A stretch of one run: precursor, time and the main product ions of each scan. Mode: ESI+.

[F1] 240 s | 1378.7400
m/z	Abund %
138.055	3
168.066	14
186.077	4
204.087	46
205.090	5
222.098	18
336.130	100
337.133	14
350.145	6
354.140	49
355.143	8
437.342	5
482.188	28
483.189	6
500.198	9
1232.641	3

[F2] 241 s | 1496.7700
m/z	Abund %
138.056	4
168.066	14
186.076	3
204.087	38
205.092	3
222.098	14
279.108	3
336.129	100
337.133	15
350.144	5
354.140	39
355.142	6
437.342	4
468.172	3
482.186	34
483.191	8
500.197	10
808.485	5

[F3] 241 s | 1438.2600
m/z	Abund %
168.066	22
186.080	4
204.086	39
222.096	11
279.109	5
336.129	100
337.130	17
338.132	4
350.139	3
350.154	5
354.140	39
355.147	6
437.345	4
482.187	32
500.191	6
808.488	4
1233.656	3
1378.698	3

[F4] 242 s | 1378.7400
m/z	Abund %
168.066	14
186.078	3
204.087	46
205.091	5
222.097	20
336.129	100
337.132	14
350.146	6
354.140	49
355.144	8
368.155	5
437.343	6
482.188	30
483.189	7
500.198	10
1232.641	3

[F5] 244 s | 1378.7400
m/z	Abund %
168.066	13
186.078	4
204.087	60
205.092	3
222.098	19
336.129	100
337.133	16
350.144	11
354.139	47
355.143	5
368.156	3
437.344	6
482.187	40
483.193	10
484.194	3
500.194	8
628.242	4

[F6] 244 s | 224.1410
m/z	Abund %
58.066	3
79.055	12
91.055	6
93.071	41
97.969	17
101.950	6
101.959	4
119.051	4
121.066	31
141.960	6
165.055	100
166.060	13

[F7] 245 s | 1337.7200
m/z	Abund %
147.066	17
225.075	12
239.091	19
243.087	17
257.103	23
273.092	15
279.109	63
293.123	100
294.126	13
309.118	31
389.145	15
419.155	12
425.165	12
437.340	21
455.174	13
455.352	71
456.357	21
601.408	14

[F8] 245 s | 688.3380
m/z	Abund %
85.028	31
129.057	58
193.058	25
281.016	33
297.180	29
303.088	27
323.088	25
358.144	31
395.126	86
408.174	26
437.344	29
461.140	100
461.653	42
462.156	50
463.137	24
470.145	35
495.094	34
527.097	27

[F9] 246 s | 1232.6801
m/z	Abund %
138.056	4
168.067	18
186.076	4
204.087	51
205.091	5
222.098	13
336.129	100
337.133	16
350.145	6
354.140	44
355.142	6
437.340	5
482.187	37
483.190	9
500.199	6

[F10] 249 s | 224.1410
m/z	Abund %
79.056	5
93.070	30
97.970	11
101.950	16
119.049	5
121.066	30
137.962	3
141.959	6
165.055	100
166.059	9

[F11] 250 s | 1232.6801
m/z	Abund %
138.056	5
168.067	13
186.076	5
204.087	52
205.090	3
222.097	26
279.109	4
336.129	100
337.132	15
350.144	4
354.140	62
355.142	10
437.340	6
482.189	15
500.202	3
808.475	5

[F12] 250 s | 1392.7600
m/z	Abund %
168.066	10
186.076	4
204.087	63
205.090	6
222.097	22
336.131	6
350.145	100
351.146	17
368.156	27
369.157	4
437.344	4
482.186	4
496.201	27
497.207	6
514.217	5
676.443	5

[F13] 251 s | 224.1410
m/z	Abund %
60.080	4
79.055	7
93.070	25
97.969	14
101.950	16
121.066	28
122.070	3
141.961	5
165.055	100
166.057	6

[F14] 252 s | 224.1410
m/z	Abund %
58.065	3
79.055	8
93.071	30
94.073	5
97.969	12
101.950	17
119.051	7
121.066	30
122.069	3
137.965	3
141.961	4
142.978	5
165.056	100
166.057	13
182.961	3

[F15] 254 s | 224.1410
m/z	Abund %
58.065	4
79.055	6
93.071	33
97.969	12
101.950	15
119.050	4
121.066	31
137.964	5
141.959	7
165.055	100
166.059	11

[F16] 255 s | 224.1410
m/z	Abund %
58.066	4
60.082	3
79.054	9
93.070	42
94.074	5
97.969	15
101.951	14
119.051	5
121.065	31
137.963	3
141.957	5
142.977	3
165.056	100
166.058	8
167.060	4

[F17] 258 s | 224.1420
m/z	Abund %
58.065	5
79.054	6
93.070	35
94.071	4
97.969	16
101.951	17
119.050	6
121.065	31
121.073	6
138.971	5
141.961	6
142.978	3
165.056	100
166.058	10

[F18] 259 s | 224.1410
m/z	Abund %
58.064	3
60.081	4
79.055	5
93.070	28
94.074	3
97.969	8
101.951	13
119.049	8
121.065	33
122.069	4
141.935	4
141.957	7
142.960	3
165.056	100
166.058	11
182.959	3

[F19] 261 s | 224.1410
m/z	Abund %
79.055	6
91.055	3
93.070	36
94.073	3
97.970	9
101.949	15
119.050	6
121.065	30
137.964	4
141.958	5
165.055	100
166.059	9
167.065	4
182.961	3

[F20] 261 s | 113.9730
m/z	Abund %
58.067	100
59.073	69
70.063	37
71.025	23
72.938	99
75.010	21
77.039	51
80.976	77
89.039	26
95.048	62
96.084	18

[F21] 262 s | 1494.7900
m/z	Abund %
138.056	3
168.066	11
204.088	47
205.091	4
222.097	17
279.110	5
336.129	100
337.134	13
350.145	6
354.141	39
355.141	6
439.355	3
482.187	40
483.188	8
500.198	10
628.249	3
792.487	3

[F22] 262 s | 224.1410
m/z	Abund %
58.065	4
60.081	4
79.055	5
91.055	3
93.070	34
97.969	12
101.951	19
119.049	6
121.066	24
122.068	4
137.966	3
141.957	6
142.975	3
165.055	100
166.058	9
182.959	3

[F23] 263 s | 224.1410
m/z	Abund %
79.054	5
91.055	4
93.071	31
97.969	16
101.951	24
119.050	5
121.066	33
122.068	4
138.973	4
141.960	7
165.055	100
166.059	9

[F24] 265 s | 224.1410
m/z	Abund %
79.055	9
93.070	27
94.073	3
97.969	10
101.950	15
119.049	5
121.065	27
141.959	4
165.055	100
166.059	14

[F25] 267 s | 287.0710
m/z	Abund %
120.054	18
123.046	81
139.042	100
141.827	16
147.042	21
149.132	20
151.885	16
153.058	17
160.076	19
166.817	17
207.064	34
214.097	40
221.069	17
249.052	33
249.871	43
250.189	22
258.106	38
271.018	27

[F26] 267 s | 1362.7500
m/z	Abund %
168.066	14
186.077	4
204.087	45
205.091	4
222.097	17
336.129	100
337.133	15
350.144	6
354.140	43
355.144	6
439.356	3
482.187	28
483.189	6
500.197	8

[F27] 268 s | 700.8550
m/z	Abund %
71.050	8
85.030	29
129.056	22
147.065	8
173.144	9
239.097	12
243.088	11
279.106	8
332.065	56
374.074	8
409.123	19
416.141	8
481.656	100
482.158	58
482.656	23
678.819	9
678.843	13
679.343	19

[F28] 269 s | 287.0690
m/z	Abund %
75.097	12
81.072	26
123.048	38
139.039	100
159.078	25
165.058	15
165.911	18
167.035	32
171.060	12
193.089	11
207.066	15
213.131	13
219.942	16
245.105	18
247.126	15
249.046	22
249.868	13
250.055	13

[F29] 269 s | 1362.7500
m/z	Abund %
138.056	4
168.066	15
186.076	5
204.087	46
205.089	5
222.097	20
336.129	100
337.133	15
350.143	7
354.140	36
355.143	7
368.157	4
482.186	34
483.190	6
500.196	7
628.238	3

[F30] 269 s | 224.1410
m/z	Abund %
60.081	4
79.054	10
93.070	33
97.970	13
101.951	18
119.049	4
121.066	26
141.960	8
165.055	100
166.059	9
182.961	4

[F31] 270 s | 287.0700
m/z	Abund %
123.043	34
135.819	8
139.041	100
147.046	13
148.910	9
161.092	10
163.036	14
167.031	8
179.116	11
186.777	8
196.101	8
199.073	12
201.949	9
205.107	9
247.036	8
249.050	29
271.021	10
273.102	11

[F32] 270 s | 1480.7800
m/z	Abund %
168.068	14
204.086	32
205.086	3
222.099	13
279.111	3
336.129	100
337.133	16
350.141	5
354.139	34
355.143	4
482.186	30
483.189	8
500.194	9
792.484	7

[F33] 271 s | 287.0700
m/z	Abund %
72.043	10
95.051	10
95.085	23
109.031	11
123.042	11
123.052	23
135.111	17
139.041	100
163.042	12
163.148	13
164.195	10
186.001	18
207.064	19
240.122	11
249.047	44
249.967	9
271.065	10
278.308	11

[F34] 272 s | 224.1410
m/z	Abund %
79.055	8
91.055	4
93.071	26
94.073	3
97.970	7
101.950	12
119.044	3
121.065	33
122.067	4
141.958	7
165.054	100
166.061	11
182.964	4

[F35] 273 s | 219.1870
m/z	Abund %
119.050	5
121.102	4
136.932	23
161.132	4
178.125	9
203.144	100
204.147	11

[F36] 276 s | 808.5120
m/z	Abund %
138.056	11
168.066	27
204.087	26
222.099	5
336.129	100
337.133	16
338.133	4
350.135	3
354.142	14
355.144	4
455.356	3

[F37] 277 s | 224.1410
m/z	Abund %
60.083	5
79.054	7
91.054	4
93.070	38
94.072	4
97.970	12
101.951	16
119.049	6
121.065	34
122.071	4
165.056	100
166.058	16
182.960	4

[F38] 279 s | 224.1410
m/z	Abund %
79.055	8
91.055	7
93.071	34
97.969	9
101.950	21
119.050	5
121.065	27
122.067	5
141.959	7
142.976	4
165.056	100
166.058	10
182.965	7

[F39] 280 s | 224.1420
m/z	Abund %
79.056	5
93.070	27
97.968	10
101.950	16
119.050	5
121.065	27
141.960	5
163.148	4
165.056	100
166.057	10
180.175	8
182.961	4
208.170	7

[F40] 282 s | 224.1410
m/z	Abund %
58.066	5
79.055	9
83.087	3
93.070	34
95.087	4
97.970	9
101.950	16
119.051	5
121.065	32
141.939	4
141.959	7
163.075	14
163.148	4
165.055	100
166.058	8
180.174	8
208.172	7

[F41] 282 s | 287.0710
m/z	Abund %
93.068	10
107.084	12
123.044	16
139.039	27
153.130	16
163.074	100
164.068	10
168.079	8
177.082	11
177.093	23
207.021	8
207.095	16
225.110	8
243.154	46
243.170	28
244.162	14
245.070	11
249.051	14

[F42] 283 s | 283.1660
m/z	Abund %
177.089	100
178.091	13
207.100	24
253.141	3

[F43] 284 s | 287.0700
m/z	Abund %
107.013	6
121.107	7
123.042	7
139.038	31
148.888	9
163.074	100
164.076	16
165.912	13
167.038	21
177.084	32
177.095	17
178.087	8
207.102	9
225.115	12
231.862	6
243.156	16
249.049	24
249.145	8

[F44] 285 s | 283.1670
m/z	Abund %
139.993	3
163.072	10
177.088	100
178.086	6
207.098	22
208.103	6
253.146	3

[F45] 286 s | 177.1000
m/z	Abund %
56.965	9
69.046	13
95.973	7
97.995	17
98.961	100
98.986	16
104.034	8
107.052	11
108.033	6
123.065	6
129.076	6
131.082	8
135.043	8
136.963	6
137.966	12
138.959	6
145.032	17
149.024	24

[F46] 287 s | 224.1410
m/z	Abund %
79.056	4
93.070	27
97.969	6
101.950	21
119.051	6
121.066	27
138.973	3
142.976	5
165.055	100
166.058	8
182.963	3

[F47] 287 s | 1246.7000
m/z	Abund %
138.054	5
168.065	15
204.085	45
205.090	8
222.097	15
336.128	100
337.132	18
350.141	8
354.142	41
355.147	6
482.190	24
483.190	7
500.191	6
1100.591	4

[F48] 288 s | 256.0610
m/z	Abund %
165.979	4
194.010	100
195.012	12
196.006	9

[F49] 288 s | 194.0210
m/z	Abund %
72.938	10
113.965	36
135.044	23
136.022	14
138.067	100
139.070	7
165.978	47
167.994	6

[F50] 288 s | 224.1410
m/z	Abund %
58.065	4
79.054	7
93.071	31
97.969	7
99.970	3
101.951	16
119.055	3
121.066	28
122.068	4
138.974	3
141.937	5
141.957	5
165.055	100
166.059	10

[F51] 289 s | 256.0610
m/z	Abund %
136.931	8
165.979	4
194.010	100
195.012	10
196.006	8

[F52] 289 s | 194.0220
m/z	Abund %
71.951	6
72.937	9
110.074	9
113.965	42
114.966	3
135.045	14
138.067	100
139.071	5

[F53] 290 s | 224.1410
m/z	Abund %
77.038	3
79.054	9
91.055	3
93.071	34
97.948	3
97.969	4
101.950	16
119.049	4
121.065	36
141.960	5
165.056	100
166.058	12

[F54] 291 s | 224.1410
m/z	Abund %
58.066	4
79.054	8
91.056	4
93.071	31
97.971	6
101.950	16
119.051	5
121.066	26
122.068	3
137.965	4
138.971	4
165.055	100
166.059	5

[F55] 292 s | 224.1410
m/z	Abund %
58.066	4
79.055	7
93.070	28
97.970	5
101.951	19
119.050	5
121.067	25
141.961	4
165.055	100
166.060	10

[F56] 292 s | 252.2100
m/z	Abund %
81.028	10
107.085	14
121.100	18
124.112	17
136.025	9
151.896	8
152.108	62
165.982	8
169.895	13
169.909	62
170.115	11
175.070	8
192.079	9
193.087	44
194.011	100
207.183	8
218.166	8
224.198	8

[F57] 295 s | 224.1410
m/z	Abund %
58.064	3
79.055	5
91.056	3
93.070	41
97.970	7
101.951	16
119.049	3
121.065	29
122.070	5
141.962	4
163.074	4
165.055	100
166.060	10
182.962	3

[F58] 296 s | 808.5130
m/z	Abund %
138.056	9
168.066	26
186.077	4
204.087	22
222.099	5
336.130	100
337.133	15
338.135	3
354.140	13

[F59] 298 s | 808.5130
m/z	Abund %
138.057	8
168.066	23
169.071	3
186.077	3
204.087	25
222.097	4
336.129	100
337.131	15
338.131	3
354.140	12

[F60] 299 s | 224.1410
m/z	Abund %
60.082	5
79.054	6
93.071	30
97.969	8
101.950	18
119.049	5
121.066	28
122.068	7
137.964	3
141.960	5
165.055	100
166.058	15

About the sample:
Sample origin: Camellia sinensis
Run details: material: green tea
Title: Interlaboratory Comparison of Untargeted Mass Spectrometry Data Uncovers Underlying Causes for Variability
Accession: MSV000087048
